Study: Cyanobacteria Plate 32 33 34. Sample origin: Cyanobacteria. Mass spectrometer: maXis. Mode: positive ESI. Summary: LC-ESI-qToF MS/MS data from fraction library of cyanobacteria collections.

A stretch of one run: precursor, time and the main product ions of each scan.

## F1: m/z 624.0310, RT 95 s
dominant (>40%) at m/z 622.0284.
intermediate (10-40%) at m/z 540.0048.
minor (<10%) at m/z 287.9445	289.9411	331.9506	351.9585	373.9659	393.9705	413.9779	415.9722	455.9849	475.9909	477.9879	558.0176	624.0339.

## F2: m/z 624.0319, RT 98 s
dominant (>40%) at m/z 622.0281.
intermediate (10-40%) at m/z 540.0045.
minor (<10%) at m/z 247.9339	269.9375	289.9442	309.9464	331.9532	393.9668	411.9793	413.9753	415.9692	455.9865	457.9840	475.9965	477.9861	541.0065	558.0214	624.0301.

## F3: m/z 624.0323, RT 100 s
dominant (>40%) at m/z 622.0286.
intermediate (10-40%) at m/z 540.0043.
minor (<10%) at m/z 204.9703	274.9303	289.9455	331.9560	351.9648	373.9655	393.9677	413.9752	415.9713	455.9847	475.9926	476.9918	477.9875	541.0113	558.0155.

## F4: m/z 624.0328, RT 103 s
dominant (>40%) at m/z 622.0293.
intermediate (10-40%) at m/z 540.0022.
minor (<10%) at m/z 311.9444	331.9541	351.9562	393.9669	415.9713	455.9876	475.9936	477.9889	558.0121	624.0316.

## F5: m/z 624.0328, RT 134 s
dominant (>40%) at m/z 622.0285.
intermediate (10-40%) at m/z 540.0021.
minor (<10%) at m/z 245.9351	289.9416	329.9574	331.9530	351.9582	353.9555	391.9724	393.9684	413.9780	415.9724	455.9883	475.9958	477.9892	558.0120	624.0349.

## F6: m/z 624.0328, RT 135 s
dominant (>40%) at m/z 622.0289.
intermediate (10-40%) at m/z 540.0059.
minor (<10%) at m/z 269.9322	287.9464	329.9579	331.9529	351.9580	393.9706	413.9771	415.9708	455.9870	475.9941	477.9842	541.0098	558.0152.

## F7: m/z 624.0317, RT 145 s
dominant (>40%) at m/z 622.0291.
intermediate (10-40%) at m/z 540.0062.
minor (<10%) at m/z 289.9397	329.9586	331.9539	351.9585	373.9642	393.9709	413.9740	415.9707	455.9857	475.9926	477.9907	478.9869	558.0174	624.0320.

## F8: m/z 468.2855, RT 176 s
dominant (>40%) at m/z 468.2840.
intermediate (10-40%) at m/z 218.1168	219.1496	394.2461	436.2592.
minor (<10%) at m/z 120.0802	131.0804	135.0987	137.0455	148.1096	177.1400	205.1375	223.1834	353.2201	367.2393	393.2185	395.2555	408.2711	437.2625	438.2685.

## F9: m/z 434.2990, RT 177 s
dominant (>40%) at m/z 434.3006.
intermediate (10-40%) at m/z 319.2375	360.2650	402.2764.
minor (<10%) at m/z 176.1101	184.1330	185.1373	219.0811	219.1510	223.1768	359.2296	406.3059	419.2573	432.2763.

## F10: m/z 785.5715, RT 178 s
dominant (>40%) at m/z 785.5739.
intermediate (10-40%) at m/z 351.2128	456.2816	783.5635.
minor (<10%) at m/z 173.1232	455.1832	457.2953.

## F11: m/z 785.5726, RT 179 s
dominant (>40%) at m/z 785.5743.
minor (<10%) at m/z 351.2122	456.2790	783.5495.

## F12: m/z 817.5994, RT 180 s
dominant (>40%) at m/z 817.5997.
intermediate (10-40%) at m/z 488.2970.
minor (<10%) at m/z 410.3322	489.3029	815.2409	815.5822.
